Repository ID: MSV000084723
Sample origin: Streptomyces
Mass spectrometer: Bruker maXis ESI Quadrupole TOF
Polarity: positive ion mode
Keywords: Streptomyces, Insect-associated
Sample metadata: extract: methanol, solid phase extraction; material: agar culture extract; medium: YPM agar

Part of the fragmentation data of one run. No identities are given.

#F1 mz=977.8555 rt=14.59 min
[977.8525]=10000
[938.8647]=305
[937.8653]=191
[226.9519]=184
[504.8793]=145
[158.9660]=138
[200.9532]=115

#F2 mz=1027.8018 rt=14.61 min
[1027.7981]=10000
[1025.8018]=5269
[226.9523]=1132
[200.9529]=798
[771.6752]=477
[158.9644]=409
[1022.8712]=355

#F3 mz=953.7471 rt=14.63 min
[953.7448]=10000
[297.2979]=440
[226.9539]=214
[179.0033]=168
[200.9532]=158
[446.3354]=158
[531.4258]=158
[529.4282]=157
[311.3119]=140
[949.8163]=140
[530.4280]=138
[445.3312]=136
[193.0549]=131
[431.2786]=120
[263.0973]=105
[267.0367]=96
[548.4378]=96
[277.1462]=90
[298.2997]=87
[461.3289]=87

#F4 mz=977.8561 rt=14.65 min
[977.8524]=10000
[200.9544]=341
[938.8602]=265
[937.8572]=245
[226.9530]=237
[940.8666]=183
[939.8569]=138

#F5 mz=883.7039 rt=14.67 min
[883.7022]=10000
[881.7034]=8735
[200.9532]=1009
[352.9161]=650
[237.0799]=628
[238.0775]=628
[226.9518]=561
[771.6780]=538
[174.9543]=527

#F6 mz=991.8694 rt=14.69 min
[991.8691]=10000
[226.9521]=1027
[200.9536]=440
[938.8655]=396
[939.8621]=352

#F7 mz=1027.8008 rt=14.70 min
[1027.7987]=10000
[1025.7992]=5425
[226.9526]=1172
[200.9536]=499
[604.4801]=431
[1024.8510]=424
[158.9648]=408

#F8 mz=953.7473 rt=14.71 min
[953.7441]=10000
[529.4274]=270
[530.4297]=260
[297.2980]=237
[311.3119]=217
[179.0018]=198
[226.9514]=167
[315.3079]=165
[200.9528]=153
[193.0534]=146
[263.0930]=141
[949.8209]=139
[697.6186]=136
[446.3347]=124
[329.3177]=100
[951.8729]=98
[951.8217]=93
[445.3359]=88
[277.1450]=86
[298.3025]=86
[312.3130]=86
[950.8271]=84

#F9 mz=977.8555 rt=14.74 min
[977.8527]=10000
[939.8642]=300
[937.8571]=265
[200.9537]=231
[938.8608]=208
[226.9549]=174
[975.8252]=146
[179.0016]=144
[158.9659]=134

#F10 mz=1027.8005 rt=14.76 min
[1027.7976]=10000
[1025.8019]=4299
[200.9525]=632
[226.9511]=625
[249.0790]=495
[158.9671]=474
[1024.8705]=467
[603.4830]=409
[381.3901]=381
[1023.8611]=373
[1022.8560]=359

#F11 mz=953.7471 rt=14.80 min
[953.7439]=10000
[297.2958]=427
[949.2351]=239
[311.3106]=235
[237.0779]=207
[948.2342]=198
[179.0023]=179
[529.4302]=173
[530.4296]=170
[950.8226]=166
[200.9527]=151
[950.2388]=142
[193.0543]=138
[445.3346]=129
[698.6182]=121
[381.3966]=110
[446.3370]=103
[193.0187]=99
[315.3076]=97
[547.4377]=93
[449.2905]=91
[951.8951]=91

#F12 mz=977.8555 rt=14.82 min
[977.8531]=10000
[938.8622]=421
[937.8624]=290
[226.9533]=262
[237.0777]=251
[200.9538]=204
[179.0030]=170
[158.9667]=137
[940.8596]=131
[975.8312]=131

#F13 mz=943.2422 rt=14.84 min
[943.2395]=10000
[355.0699]=7334
[237.0802]=4468
[356.0703]=3613
[341.0175]=3572
[281.0517]=2620
[357.0678]=2288
[429.0885]=2158
[342.0192]=1863
[343.0150]=1500
[266.9997]=1409
[282.0514]=1071
[238.0798]=1067
[371.1016]=958
[207.0335]=875
[430.0917]=817
[431.0878]=767
[283.0490]=684
[372.0997]=659
[415.0369]=629
[221.0850]=571
[416.0348]=550

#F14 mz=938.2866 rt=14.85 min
[355.0698]=10000
[237.0796]=5786
[341.0176]=4998
[281.0511]=3743
[429.0889]=3499
[356.0697]=3140
[357.0666]=1971
[342.0184]=1924
[266.9991]=1880
[430.0872]=1487
[371.1017]=1334
[221.0855]=1198
[282.0519]=1128
[238.0808]=1102
[147.0681]=1075
[343.0145]=997
[223.0635]=879
[179.0025]=748
[431.0873]=739
[359.0282]=691
[372.1015]=590
[207.0328]=547

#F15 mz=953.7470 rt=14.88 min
[953.7445]=10000
[297.2969]=465
[298.3006]=229
[311.3135]=211
[179.0040]=205
[530.4299]=203
[381.3918]=174
[200.9530]=168
[445.3324]=161
[529.4312]=159
[697.6160]=159
[951.7393]=145
[315.3118]=128
[278.1468]=125
[446.3352]=114
[531.4288]=108
[698.6238]=103
[950.8227]=101
[948.2430]=92

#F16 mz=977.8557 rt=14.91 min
[977.8523]=10000
[226.9519]=416
[938.8633]=317
[939.8663]=270
[200.9539]=230
[158.9658]=225
[937.8541]=216
[179.0034]=174

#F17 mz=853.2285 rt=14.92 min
[853.2247]=10000
[355.0692]=7031
[356.0699]=2913
[281.0507]=2832
[341.0176]=2681
[357.0667]=2297
[266.9989]=2063
[342.0171]=1493
[282.0507]=1182
[429.0889]=1056
[343.0146]=1031
[371.0996]=993
[358.0661]=979
[430.0867]=878
[223.0639]=870
[207.0321]=836
[268.9957]=689
[283.0489]=675
[372.1002]=671
[267.9992]=570
[285.0089]=500
[344.0156]=490

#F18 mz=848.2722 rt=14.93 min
[355.0696]=10000
[341.0177]=5073
[281.0511]=3269
[356.0701]=3062
[266.9989]=2546
[429.0881]=2012
[357.0674]=1591
[371.1012]=1517
[342.0188]=1504
[207.0327]=1152
[223.0645]=958
[430.0877]=945
[343.0161]=914
[282.0513]=847
[299.0601]=800
[267.9990]=695
[372.1002]=649
[221.0854]=618
[359.0285]=553
[147.0677]=522
[268.9972]=457
[283.0476]=451

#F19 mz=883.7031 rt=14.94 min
[883.6998]=10000
[881.7053]=7666
[478.8772]=716
[226.9535]=634
[237.0816]=552

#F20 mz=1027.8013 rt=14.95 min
[1027.7983]=10000
[1025.8003]=6582
[226.9515]=635
[200.9530]=592
[1022.8582]=562
[249.0789]=548
[158.9651]=475
[297.2971]=475
[237.0779]=402
[417.2670]=351

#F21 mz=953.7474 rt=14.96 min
[953.7443]=10000
[297.2971]=323
[311.3134]=280
[298.2982]=225
[226.9518]=212
[529.4290]=195
[193.0530]=140
[315.3084]=140
[237.0819]=131
[238.0825]=124
[267.0342]=109
[531.4247]=109
[445.3346]=103
[461.3351]=98
[519.3193]=98
[530.4288]=96
[337.1136]=94
[950.8176]=94
[179.0025]=87
[263.0966]=87

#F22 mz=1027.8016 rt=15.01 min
[1027.8000]=10000
[1025.8033]=6060
[226.9527]=775
[249.0796]=724
[1022.8661]=591
[1023.8710]=583
[200.9528]=558
[417.2637]=416

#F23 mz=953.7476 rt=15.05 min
[953.7440]=10000
[298.3003]=290
[297.2956]=269
[193.0528]=231
[529.4279]=218
[311.3120]=203
[200.9513]=186
[530.4314]=161
[226.9511]=142
[277.1473]=120
[446.3335]=118
[179.0014]=114
[697.6228]=105
[278.1453]=103
[315.3083]=103
[431.2823]=96
[193.0193]=94
[698.6216]=92
[371.3145]=90
[447.3330]=90
[267.0351]=87

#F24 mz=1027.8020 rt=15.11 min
[1027.7985]=10000
[1025.8018]=5645
[226.9513]=1077
[200.9543]=776
[417.2717]=634
[297.2959]=522
[615.4962]=451

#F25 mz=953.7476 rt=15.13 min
[953.7440]=10000
[297.2967]=384
[311.3137]=272
[529.4280]=265
[193.0525]=219
[445.3350]=186
[226.9529]=175
[531.4320]=162
[277.1442]=151
[298.3005]=147
[200.9534]=129
[530.4265]=119
[381.3877]=108
[519.3784]=108
[268.0344]=107
[312.3173]=107
[698.6131]=107
[179.0030]=103
[431.2811]=97
[697.6182]=94
[316.3105]=88

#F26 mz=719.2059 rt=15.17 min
[237.0799]=10000
[719.2031]=7534
[238.0803]=4836
[239.0780]=2461
[207.0697]=950
[311.0981]=659
[221.0844]=559
[200.9510]=421
[310.9272]=416
[312.1003]=391
[378.9156]=376
[240.0802]=366
[208.0705]=361
[174.9532]=267
[222.0855]=238

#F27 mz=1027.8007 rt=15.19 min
[1027.7977]=10000
[1025.7993]=5303
[200.9535]=753
[226.9522]=671
[158.9657]=612
[297.2976]=515
[311.3133]=455
[1022.8647]=455
[1023.8669]=432
[312.3144]=403
[237.0781]=373

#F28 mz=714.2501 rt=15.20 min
[237.0797]=10000
[238.0808]=2041
[239.0770]=1064
[207.0687]=698
[221.0849]=506
[311.0969]=372
[312.0981]=233
[158.9655]=189
[371.1582]=175
[240.0774]=170
[200.9530]=161
[208.0697]=153
[174.9539]=137
[310.9267]=131
[207.0342]=129

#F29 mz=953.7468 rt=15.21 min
[953.7443]=10000
[297.2951]=339
[193.0549]=238
[226.9509]=219
[311.3126]=182
[529.4269]=170
[446.3364]=168
[200.9529]=156
[179.0034]=154
[530.4310]=127
[242.9442]=122
[263.0937]=120
[298.3033]=120
[445.3326]=117
[267.0378]=113
[951.8717]=108
[951.8195]=105
[315.3045]=94
[239.0782]=93
[277.1470]=84
[238.0779]=81

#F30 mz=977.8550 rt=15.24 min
[977.8521]=10000
[281.0505]=795
[221.0852]=777
[355.0692]=643
[429.0886]=496
[341.0169]=443
[200.9530]=399
[226.9514]=365
[938.8652]=328
[937.8589]=323
[282.0497]=315
[415.0363]=302
[207.0329]=262
[356.0681]=220
[357.0671]=213
[503.1011]=202
[283.0499]=181
[147.0682]=178
[430.0876]=178
[400.9855]=173
[939.8601]=155
[940.8698]=139

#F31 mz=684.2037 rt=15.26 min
[341.0172]=10000
[355.0685]=4189
[342.0186]=3340
[221.0856]=2830
[266.9998]=2732
[207.0334]=2365
[429.0884]=2330
[281.0513]=2052
[343.0151]=1917
[356.0692]=1587
[147.0676]=1445
[359.0276]=1287
[400.9851]=1230
[430.0871]=1055
[223.0654]=1009
[357.0672]=856
[324.9865]=833
[431.0876]=731
[282.0527]=641
[285.0096]=601
[267.9993]=584
[239.0934]=544

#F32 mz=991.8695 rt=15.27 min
[991.8677]=10000
[987.2294]=2290
[988.2298]=1888
[986.2330]=1093
[989.2307]=1085
[226.9518]=743
[990.2349]=520
[355.0702]=491
[937.8522]=372

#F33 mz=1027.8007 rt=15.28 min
[1027.7988]=10000
[1025.8010]=6123
[200.9532]=946
[226.9516]=792
[249.0791]=523
[1021.8528]=385
[1024.8540]=369

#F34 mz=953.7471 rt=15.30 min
[953.7430]=10000
[297.2957]=367
[193.0540]=296
[226.9507]=264
[311.3127]=264
[179.0025]=220
[315.3054]=191
[445.3334]=183
[530.4269]=171
[949.8259]=169
[277.1466]=144
[298.2966]=144
[698.6213]=140
[193.0167]=138
[951.7262]=126
[278.1506]=124
[200.9523]=117
[529.4267]=117
[237.0807]=115
[531.4286]=115
[381.3900]=111
[312.3138]=99

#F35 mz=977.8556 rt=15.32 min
[977.8516]=10000
[281.0511]=3354
[221.0855]=2081
[355.0689]=1583
[341.0173]=1560
[429.0884]=1152
[207.0332]=1083
[415.0344]=972
[282.0520]=741
[222.0847]=588
[356.0691]=570
[299.0621]=471
[342.0167]=462
[147.0675]=459
[343.0164]=426
[266.9992]=420
[283.0485]=417
[359.0272]=381
[938.8633]=372
[200.9532]=360
[295.1031]=342
[430.0883]=339

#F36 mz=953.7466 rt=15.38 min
[953.7427]=10000
[297.2971]=349
[179.0026]=265
[226.9507]=235
[530.4272]=185
[529.4266]=178
[193.0543]=167
[267.0347]=164
[298.2999]=164
[547.4413]=154
[949.8250]=144
[697.6113]=138
[253.0199]=131
[446.3367]=127
[445.3342]=125
[531.4244]=125
[237.0808]=124
[277.1465]=102
[200.9523]=98
[268.0454]=91
[311.3118]=87
[382.3946]=85

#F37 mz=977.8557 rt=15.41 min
[977.8512]=10000
[281.0508]=3142
[221.0846]=1996
[341.0164]=1896
[355.0686]=1768
[429.0865]=1316
[147.0679]=1094
[207.0323]=948
[415.0351]=773
[282.0518]=619
[356.0698]=601
[222.0858]=468
[342.0178]=462
[416.0363]=379
[266.9994]=376
[295.1015]=360
[431.0845]=340
[343.0152]=337
[359.0267]=337
[357.0674]=332
[299.0616]=321
[939.8615]=319

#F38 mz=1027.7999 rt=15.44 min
[1027.7985]=10000
[1025.7996]=6299
[226.9528]=764
[249.0791]=652
[200.9529]=554
[237.0784]=539
[158.9662]=524
[615.4948]=472
[1022.8560]=382

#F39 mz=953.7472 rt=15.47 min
[953.7433]=10000
[297.2969]=282
[530.4296]=231
[226.9515]=197
[193.0179]=181
[311.3104]=172
[529.4283]=168
[193.0541]=154
[298.2991]=150
[446.3381]=147
[950.8215]=113
[158.9658]=111
[277.1470]=109
[461.3347]=107
[200.9531]=104
[312.3140]=102
[445.3359]=102
[431.2780]=100
[531.4326]=98
[315.3057]=93
[698.6180]=86
[547.4381]=84

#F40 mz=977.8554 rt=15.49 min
[977.8534]=10000
[281.0509]=2837
[221.0854]=2607
[355.0692]=2308
[341.0175]=2080
[429.0889]=1511
[207.0333]=1125
[415.0366]=869
[147.0685]=862
[282.0510]=789
[356.0703]=771
[430.0889]=721
[342.0193]=645
[283.0496]=551
[226.9536]=495
[299.0608]=431
[267.0006]=428
[295.1026]=382
[503.1055]=382
[416.0378]=342
[400.9846]=333
[222.0869]=327

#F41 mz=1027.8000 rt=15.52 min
[1027.7985]=10000
[1025.8002]=6279
[237.0801]=1289
[226.9532]=783
[1023.8494]=645
[200.9525]=538
[158.9656]=465
[297.2961]=400
[1022.2562]=383

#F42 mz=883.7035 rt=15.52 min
[883.6993]=10000
[881.7039]=6021
[200.9533]=1343
[783.6847]=905
[237.0795]=732
[216.9404]=702
[546.8655]=580
[158.9655]=478
